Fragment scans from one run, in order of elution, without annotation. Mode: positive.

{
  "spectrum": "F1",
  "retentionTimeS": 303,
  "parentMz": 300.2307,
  "peaks": [[159.068,25],[160.073,3],[168.080,1],[172.076,13],[173.081,3],[184.076,14],[185.082,7],[186.089,4],[198.092,1],[298.218,35],[300.233,100]]
}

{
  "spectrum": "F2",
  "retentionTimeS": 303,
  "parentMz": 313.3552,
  "peaks": [[128.983,12],[134.056,8],[142.061,7],[146.059,20],[147.068,16],[148.073,7],[153.055,6],[158.059,12],[159.066,76],[160.079,8],[162.055,18],[172.072,41],[173.076,10],[174.057,41],[175.065,100],[176.065,19],[186.064,27],[188.070,60],[189.077,28],[190.071,8],[202.082,11],[203.064,8],[209.076,8],[226.082,7],[227.083,14],[255.719,9],[296.330,54],[297.335,27]]
}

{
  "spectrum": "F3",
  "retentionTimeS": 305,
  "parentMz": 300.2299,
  "peaks": [[117.052,1],[143.081,1],[159.068,22],[160.073,4],[168.079,1],[172.074,14],[173.079,3],[175.059,1],[177.041,1],[183.086,1],[184.076,16],[185.081,8],[186.091,5],[187.094,1],[200.115,1],[205.971,1],[228.128,1],[273.203,1],[285.164,1],[298.216,26],[300.230,100]]
}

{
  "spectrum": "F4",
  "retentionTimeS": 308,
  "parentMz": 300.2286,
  "peaks": [[159.066,19],[172.071,18],[173.083,3],[175.070,6],[183.079,4],[184.074,20],[185.080,6],[188.063,3],[198.089,11],[214.119,6],[255.188,4],[296.128,5],[298.216,52],[300.228,100]]
}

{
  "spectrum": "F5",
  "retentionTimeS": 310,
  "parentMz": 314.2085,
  "peaks": [[146.062,5],[147.062,12],[148.072,6],[159.069,8],[162.046,5],[175.060,41],[176.069,11],[176.998,7],[183.062,5],[185.016,6],[186.050,12],[188.068,26],[189.075,13],[200.071,7],[212.053,5],[213.038,5],[227.094,7],[245.100,7],[246.156,10],[254.222,5],[258.088,7],[263.120,6],[265.701,7],[296.331,48],[297.331,10],[312.214,9],[312.360,5],[314.212,100]]
}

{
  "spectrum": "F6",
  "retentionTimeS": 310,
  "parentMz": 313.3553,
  "peaks": [[121.030,12],[132.048,9],[133.046,10],[146.060,38],[148.041,18],[159.058,15],[160.073,10],[172.081,21],[175.064,67],[176.064,12],[185.080,12],[186.066,10],[188.070,52],[189.074,11],[191.012,9],[199.063,28],[200.069,36],[203.100,9],[214.091,10],[221.096,13],[230.110,11],[242.122,12],[245.103,20],[263.117,19],[283.272,11],[296.329,100],[297.336,27],[311.258,9]]
}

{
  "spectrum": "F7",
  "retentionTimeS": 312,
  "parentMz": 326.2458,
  "peaks": [[159.067,15],[160.074,7],[170.063,2],[172.076,29],[173.080,7],[182.090,3],[183.060,3],[184.074,15],[185.078,7],[186.094,6],[197.089,1],[198.091,11],[199.096,3],[200.108,2],[212.109,2],[224.105,2],[225.107,2],[226.119,1],[227.127,2],[256.174,1],[257.167,1],[280.746,1],[324.230,43],[326.246,100]]
}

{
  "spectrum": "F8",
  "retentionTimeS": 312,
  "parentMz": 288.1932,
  "peaks": [[132.048,2],[146.064,8],[147.073,4],[158.061,3],[159.066,3],[172.064,2],[175.063,26],[176.068,5],[184.072,4],[186.054,30],[187.051,2],[188.068,9],[200.105,3],[201.069,2],[202.089,2],[203.087,2],[286.181,39],[288.195,100]]
}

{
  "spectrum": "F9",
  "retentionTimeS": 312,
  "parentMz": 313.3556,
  "peaks": [[72.079,10],[140.992,15],[146.054,34],[154.069,9],[159.066,24],[170.071,12],[172.072,9],[175.065,67],[176.063,10],[177.066,13],[182.993,13],[185.086,17],[186.054,12],[188.070,20],[189.078,11],[199.059,14],[200.075,12],[201.070,24],[202.083,11],[209.084,9],[210.071,11],[217.048,9],[232.140,12],[244.140,9],[245.107,11],[296.329,100],[297.204,10],[297.336,51]]
}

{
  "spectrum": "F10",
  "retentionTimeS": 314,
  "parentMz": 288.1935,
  "peaks": [[104.049,2],[107.054,3],[130.063,3],[146.054,7],[147.064,8],[148.072,3],[158.054,6],[159.066,3],[161.042,4],[162.062,3],[163.062,2],[172.072,4],[174.058,3],[175.060,44],[176.064,6],[186.053,35],[187.054,5],[188.067,4],[189.098,3],[198.089,2],[200.071,9],[201.088,4],[202.088,5],[221.115,3],[240.132,2],[270.156,2],[286.182,34],[288.195,100]]
}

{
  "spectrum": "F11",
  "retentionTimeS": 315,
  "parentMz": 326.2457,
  "peaks": [[120.050,6],[145.047,5],[146.024,10],[159.065,42],[160.073,7],[172.074,51],[173.081,23],[180.067,5],[183.071,14],[184.074,33],[185.086,7],[186.083,6],[186.224,5],[187.094,14],[190.025,10],[198.091,32],[199.093,12],[200.106,6],[201.124,4],[211.098,4],[224.105,5],[226.119,5],[227.127,4],[239.126,4],[275.135,5],[277.116,6],[324.231,71],[326.247,100]]
}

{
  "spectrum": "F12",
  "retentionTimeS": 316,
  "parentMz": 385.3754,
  "peaks": [[93.068,8],[95.089,8],[96.086,10],[153.117,6],[155.119,12],[161.131,9],[163.152,11],[193.070,6],[214.166,11],[231.092,7],[245.037,7],[264.176,11],[267.273,6],[286.155,6],[287.178,7],[288.189,5],[324.326,100],[325.328,68],[326.302,8],[341.183,9],[343.235,6],[382.347,6],[383.389,5]]
}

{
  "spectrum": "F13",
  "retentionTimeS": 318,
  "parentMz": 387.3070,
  "peaks": [[83.088,8],[93.068,9],[96.049,13],[135.120,6],[136.123,10],[153.128,9],[171.141,6],[181.153,11],[193.115,7],[202.111,9],[229.091,10],[274.237,6],[288.204,16],[324.325,100],[325.328,29],[326.314,8],[347.120,7],[384.300,6],[385.300,6]]
}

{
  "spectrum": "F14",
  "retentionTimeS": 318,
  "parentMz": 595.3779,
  "peaks": [[156.078,8],[201.052,10],[253.258,8],[286.188,10],[314.369,11],[317.223,11],[327.189,10],[340.783,13],[344.370,9],[493.372,16],[595.381,100]]
}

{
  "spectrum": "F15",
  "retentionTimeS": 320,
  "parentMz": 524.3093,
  "peaks": [[98.988,3],[111.122,3],[136.115,4],[142.997,4],[153.121,4],[169.047,7],[171.135,4],[173.144,4],[203.077,5],[209.075,5],[211.129,56],[212.128,4],[227.094,5],[245.097,6],[263.119,4],[263.224,5],[331.137,7],[349.165,3],[357.188,54],[358.201,8],[381.259,100],[385.212,3],[409.169,4],[419.210,3]]
}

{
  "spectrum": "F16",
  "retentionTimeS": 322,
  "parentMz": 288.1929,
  "peaks": [[93.055,5],[146.064,16],[147.065,3],[159.058,3],[163.144,3],[174.046,6],[174.882,2],[175.062,54],[175.129,5],[176.067,6],[186.053,40],[187.053,8],[188.078,8],[189.074,3],[201.070,3],[202.083,9],[203.090,4],[216.107,2],[232.169,4],[233.268,5],[270.177,3],[286.179,48],[288.195,100]]
}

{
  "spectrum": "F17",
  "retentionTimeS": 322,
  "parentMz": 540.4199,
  "peaks": [[86.065,6],[153.031,8],[183.105,5],[212.137,6],[213.094,7],[215.115,4],[242.142,4],[273.203,5],[280.137,4],[283.262,31],[284.271,8],[340.320,100],[341.321,33],[366.351,8],[393.261,5],[395.274,7],[395.387,5],[396.244,5],[540.425,17]]
}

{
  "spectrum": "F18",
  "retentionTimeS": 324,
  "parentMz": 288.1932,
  "peaks": [[130.071,5],[133.054,4],[146.057,7],[160.064,4],[161.042,4],[162.055,5],[175.060,52],[176.067,6],[178.043,5],[186.055,27],[187.056,12],[188.068,10],[201.070,6],[202.074,4],[228.117,6],[240.147,6],[286.180,81],[288.195,100]]
}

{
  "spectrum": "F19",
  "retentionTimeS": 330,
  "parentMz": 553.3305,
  "peaks": [[169.042,19],[175.036,8],[199.104,8],[203.063,9],[211.131,36],[223.053,6],[237.181,14],[238.132,6],[239.160,14],[241.151,7],[272.193,10],[287.094,7],[288.196,6],[297.281,6],[314.289,6],[357.187,50],[358.180,12],[380.174,6],[386.201,10],[407.273,90],[408.282,18],[409.169,12],[409.290,24],[411.325,8],[473.351,6],[509.428,7],[551.356,15],[553.333,100]]
}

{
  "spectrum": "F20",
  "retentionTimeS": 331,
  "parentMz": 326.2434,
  "peaks": [[95.077,9],[146.059,7],[156.951,5],[158.063,5],[159.069,6],[172.073,24],[173.080,7],[176.067,8],[184.081,17],[185.081,5],[186.088,7],[226.090,7],[252.102,4],[264.114,7],[289.063,5],[326.246,100]]
}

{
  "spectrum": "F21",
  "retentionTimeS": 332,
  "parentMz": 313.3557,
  "peaks": [[174.051,19],[175.057,7],[176.058,17],[186.085,16],[188.070,24],[189.074,10],[199.059,11],[200.068,12],[202.074,12],[212.079,16],[215.090,13],[218.073,14],[225.066,20],[242.301,12],[257.914,14],[273.066,18],[296.329,100],[297.325,24],[298.348,11]]
}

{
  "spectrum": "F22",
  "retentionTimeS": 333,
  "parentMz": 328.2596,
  "peaks": [[81.066,4],[135.120,3],[159.069,4],[160.072,4],[172.074,11],[173.085,4],[184.075,11],[185.087,7],[186.089,4],[188.081,4],[212.100,3],[231.121,5],[238.230,3],[242.142,3],[243.016,5],[245.107,4],[247.087,3],[256.177,4],[271.121,5],[325.071,4],[326.248,69],[328.261,100]]
}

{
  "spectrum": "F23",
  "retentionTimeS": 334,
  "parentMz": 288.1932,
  "peaks": [[146.062,3],[147.065,3],[155.183,5],[159.067,5],[161.082,3],[162.054,5],[173.136,3],[174.059,3],[175.062,32],[176.067,9],[186.056,13],[187.062,6],[188.075,10],[189.075,3],[200.104,4],[202.088,4],[210.090,4],[240.142,5],[286.181,35],[288.192,100]]
}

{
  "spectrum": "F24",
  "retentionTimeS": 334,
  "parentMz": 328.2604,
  "peaks": [[130.049,7],[143.081,8],[159.067,48],[160.072,8],[172.074,39],[173.078,8],[175.065,10],[184.075,52],[185.077,20],[186.103,6],[193.159,5],[198.089,7],[209.075,8],[215.184,6],[228.137,11],[241.072,8],[245.117,9],[256.167,6],[273.130,12],[291.147,7],[313.217,7],[326.245,100],[326.347,8]]
}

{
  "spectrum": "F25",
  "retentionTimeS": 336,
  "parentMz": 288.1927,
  "peaks": [[130.063,5],[142.076,4],[146.058,6],[147.065,4],[160.072,6],[162.051,6],[175.063,29],[176.065,6],[184.081,3],[186.052,30],[187.059,4],[188.068,14],[202.081,11],[214.082,4],[286.178,47],[288.193,100]]
}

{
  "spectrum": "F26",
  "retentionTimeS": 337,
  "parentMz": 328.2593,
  "peaks": [[95.083,5],[117.052,7],[123.107,6],[158.055,4],[159.069,12],[161.017,4],[168.082,7],[172.073,10],[178.043,6],[179.082,4],[184.074,29],[185.079,5],[186.087,11],[203.096,7],[212.100,4],[214.095,4],[229.071,4],[256.177,5],[261.128,4],[269.190,6],[271.121,4],[272.088,5],[273.108,4],[310.358,5],[326.247,42],[328.262,100]]
}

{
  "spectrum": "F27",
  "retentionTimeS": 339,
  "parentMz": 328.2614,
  "peaks": [[131.003,1],[144.043,1],[159.065,19],[160.076,2],[167.001,2],[167.083,1],[168.082,2],[172.074,23],[173.076,3],[184.075,8],[185.079,5],[186.093,3],[198.094,2],[213.075,1],[215.071,2],[242.162,1],[245.107,2],[257.065,1],[322.215,3],[325.249,2],[326.244,25],[326.727,1],[328.262,100]]
}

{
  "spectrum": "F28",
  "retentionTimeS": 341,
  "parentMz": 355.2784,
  "peaks": [[95.083,71],[159.070,84],[172.081,100],[175.061,71],[181.057,60],[186.090,74],[212.108,84],[313.211,50],[333.839,66],[336.278,53],[345.031,68],[353.261,55]]
}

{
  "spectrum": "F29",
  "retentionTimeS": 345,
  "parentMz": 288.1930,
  "peaks": [[118.061,5],[133.053,5],[146.054,16],[147.057,6],[159.066,4],[160.072,10],[162.054,3],[175.065,8],[176.058,7],[180.081,5],[186.051,22],[187.064,5],[188.067,11],[189.079,4],[202.083,4],[221.143,4],[286.181,33],[288.194,100]]
}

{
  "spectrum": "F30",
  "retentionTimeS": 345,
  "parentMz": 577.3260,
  "peaks": [[139.068,12],[149.012,10],[173.035,8],[211.070,9],[226.944,8],[233.112,7],[253.155,8],[339.102,8],[339.231,7],[365.186,9],[377.205,5],[379.068,8],[379.169,100],[380.168,7],[407.209,14],[408.202,8],[519.258,7],[575.414,27],[577.329,9]]
}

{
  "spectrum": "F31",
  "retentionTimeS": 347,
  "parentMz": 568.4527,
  "peaks": [[102.094,4],[123.114,10],[128.100,3],[240.181,3],[311.293,45],[312.293,3],[328.319,3],[368.350,100],[369.354,25],[370.349,6],[450.427,4],[513.853,6]]
}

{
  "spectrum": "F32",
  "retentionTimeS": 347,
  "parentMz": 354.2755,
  "peaks": [[159.073,9],[172.068,12],[173.085,5],[186.093,10],[198.098,5],[270.219,4],[317.972,4],[352.258,6],[354.272,100]]
}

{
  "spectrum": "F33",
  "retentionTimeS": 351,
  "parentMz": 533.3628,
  "peaks": [[69.059,4],[83.086,6],[85.022,4],[93.070,4],[94.073,4],[95.081,7],[107.084,5],[109.102,5],[111.083,10],[115.074,4],[123.130,5],[125.096,4],[135.116,17],[136.115,9],[153.126,100],[154.126,18],[163.145,78],[164.152,6],[171.136,58],[172.147,4],[181.157,66],[182.163,10],[183.165,7],[199.168,62],[200.167,5],[305.336,4],[448.954,6],[531.502,4]]
}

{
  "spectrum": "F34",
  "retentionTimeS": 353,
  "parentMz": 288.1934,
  "peaks": [[104.049,10],[146.068,13],[147.073,9],[148.072,19],[159.074,6],[174.085,9],[175.063,67],[176.070,17],[186.054,41],[188.070,13],[189.070,14],[201.070,7],[213.067,6],[243.066,6],[286.179,30],[288.196,100]]
}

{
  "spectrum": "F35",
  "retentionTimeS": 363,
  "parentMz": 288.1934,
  "peaks": [[130.063,8],[146.060,9],[147.065,9],[157.047,5],[170.063,6],[175.060,58],[176.058,6],[184.073,6],[186.057,13],[187.057,12],[188.063,11],[189.067,7],[192.071,4],[201.079,5],[202.087,9],[203.091,4],[245.107,11],[272.077,7],[286.176,60],[288.192,100]]
}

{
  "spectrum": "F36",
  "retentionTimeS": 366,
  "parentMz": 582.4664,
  "peaks": [[95.083,6],[102.088,4],[115.040,14],[121.100,4],[123.118,5],[212.109,6],[237.159,6],[284.142,6],[298.194,4],[299.197,12],[300.190,8],[302.137,4],[311.298,27],[312.299,7],[323.097,4],[325.218,10],[326.233,4],[339.245,4],[361.202,4],[368.350,100],[369.355,27],[370.355,11],[393.223,4],[394.371,13],[477.320,4],[509.241,4]]
}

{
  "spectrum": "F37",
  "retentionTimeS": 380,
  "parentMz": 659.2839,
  "peaks": [[265.098,6],[299.207,5],[344.179,6],[371.253,8],[391.177,17],[491.432,8],[526.165,7],[659.281,100]]
}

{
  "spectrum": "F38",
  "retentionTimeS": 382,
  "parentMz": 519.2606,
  "peaks": [[251.039,15],[307.108,19],[308.114,7],[311.300,8],[363.165,6],[387.152,8],[446.295,11],[516.393,5],[519.259,100]]
}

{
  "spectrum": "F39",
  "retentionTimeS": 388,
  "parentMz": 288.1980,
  "peaks": [[146.058,9],[175.065,10],[176.066,12],[186.056,20],[187.059,15],[188.081,7],[189.070,9],[200.076,7],[201.078,8],[286.183,43],[286.293,13],[288.202,100]]
}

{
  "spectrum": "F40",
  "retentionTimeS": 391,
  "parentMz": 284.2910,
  "peaks": [[69.065,3],[102.088,6],[107.088,5],[158.151,6],[163.144,5],[175.051,4],[186.054,12],[186.193,4],[188.072,3],[200.194,5],[201.079,5],[202.074,3],[214.212,3],[226.215,4],[238.083,3],[284.292,100]]
}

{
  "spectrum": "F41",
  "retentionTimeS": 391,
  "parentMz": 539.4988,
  "peaks": [[102.088,6],[135.113,8],[225.104,8],[245.117,6],[247.237,12],[257.239,7],[266.252,5],[275.273,6],[286.306,5],[300.190,7],[368.349,7],[441.210,18],[442.223,12],[492.253,6],[494.178,5],[496.293,100],[497.286,94],[498.063,4],[498.300,15],[499.301,10],[503.761,5],[517.314,5]]
}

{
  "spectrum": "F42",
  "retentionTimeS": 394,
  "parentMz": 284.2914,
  "peaks": [[81.066,5],[97.101,5],[102.088,4],[106.068,5],[123.115,5],[125.096,3],[144.059,3],[146.058,8],[153.070,4],[153.125,6],[174.053,6],[182.072,3],[183.088,3],[186.055,12],[188.090,5],[191.065,4],[198.224,5],[202.084,4],[215.221,3],[226.095,32],[227.097,4],[228.233,4],[266.128,5],[267.127,4],[282.155,4],[284.292,100]]
}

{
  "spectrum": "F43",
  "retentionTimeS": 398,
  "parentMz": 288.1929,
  "peaks": [[130.070,9],[146.064,8],[147.061,6],[147.119,5],[175.061,63],[176.071,10],[186.050,61],[187.050,17],[188.072,7],[200.095,10],[269.224,7],[272.192,7],[286.180,58],[288.192,100]]
}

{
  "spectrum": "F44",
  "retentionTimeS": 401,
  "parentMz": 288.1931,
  "peaks": [[130.056,8],[147.065,9],[158.054,9],[175.057,42],[176.066,10],[186.052,48],[187.059,12],[188.068,23],[188.921,6],[189.078,6],[200.095,6],[200.925,5],[201.078,6],[286.182,44],[288.196,100]]
}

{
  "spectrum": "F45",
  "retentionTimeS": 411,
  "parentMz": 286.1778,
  "peaks": [[146.062,22],[147.058,24],[161.051,11],[174.052,13],[175.063,100],[176.076,22],[181.016,8],[184.078,11],[186.056,55],[187.060,52],[188.072,55],[189.075,14],[200.101,15],[201.071,9],[202.080,15],[206.998,8]]
}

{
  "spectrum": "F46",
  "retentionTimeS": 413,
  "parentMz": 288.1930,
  "peaks": [[134.055,12],[146.061,9],[147.066,7],[175.057,36],[176.067,22],[183.071,12],[186.051,21],[187.059,7],[188.067,19],[189.073,9],[241.211,12],[286.181,49],[288.193,100]]
}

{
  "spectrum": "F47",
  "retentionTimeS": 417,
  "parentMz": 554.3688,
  "peaks": [[142.061,6],[181.118,5],[227.127,5],[263.204,7],[265.162,7],[267.273,6],[270.183,8],[282.287,4],[303.235,5],[313.179,10],[315.217,7],[406.235,4],[446.258,4],[478.408,4],[497.245,5],[512.397,5],[551.355,7],[552.366,5],[552.593,8],[554.375,100]]
}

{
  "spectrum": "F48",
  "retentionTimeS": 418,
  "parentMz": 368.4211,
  "peaks": [[83.088,5],[282.276,3],[324.244,4],[324.325,3],[330.246,4],[334.179,4],[345.068,4],[365.066,5],[365.301,4],[366.321,6],[368.426,100]]
}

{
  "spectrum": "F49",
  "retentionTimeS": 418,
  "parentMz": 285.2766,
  "peaks": [[87.068,8],[104.049,10],[118.068,7],[146.059,15],[147.064,9],[159.074,7],[173.077,6],[175.060,23],[176.067,8],[186.054,100],[187.056,6],[188.070,13],[200.082,8],[216.064,8],[228.118,6]]
}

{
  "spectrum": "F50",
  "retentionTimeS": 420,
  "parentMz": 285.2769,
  "peaks": [[132.041,10],[146.060,25],[147.068,12],[159.058,11],[160.073,8],[172.081,10],[174.051,11],[175.062,47],[186.053,100],[187.060,33],[188.072,11],[199.059,8],[200.099,12],[214.091,9],[244.130,11],[283.283,9]]
}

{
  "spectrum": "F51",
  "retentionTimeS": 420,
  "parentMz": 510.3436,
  "peaks": [[133.937,10],[140.093,10],[172.114,12],[222.121,9],[251.122,13],[271.132,10],[313.262,9],[320.867,7],[333.189,11],[339.232,10],[348.154,10],[421.301,7],[439.243,10],[449.266,10],[465.268,8],[472.306,7],[506.469,9],[507.352,20],[508.473,9],[510.344,100]]
}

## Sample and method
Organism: Pseudomonas aeruginosa
Acquired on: microTOF LC
Sample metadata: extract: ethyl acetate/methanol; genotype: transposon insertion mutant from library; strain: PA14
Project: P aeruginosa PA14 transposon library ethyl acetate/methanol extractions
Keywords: proteomics
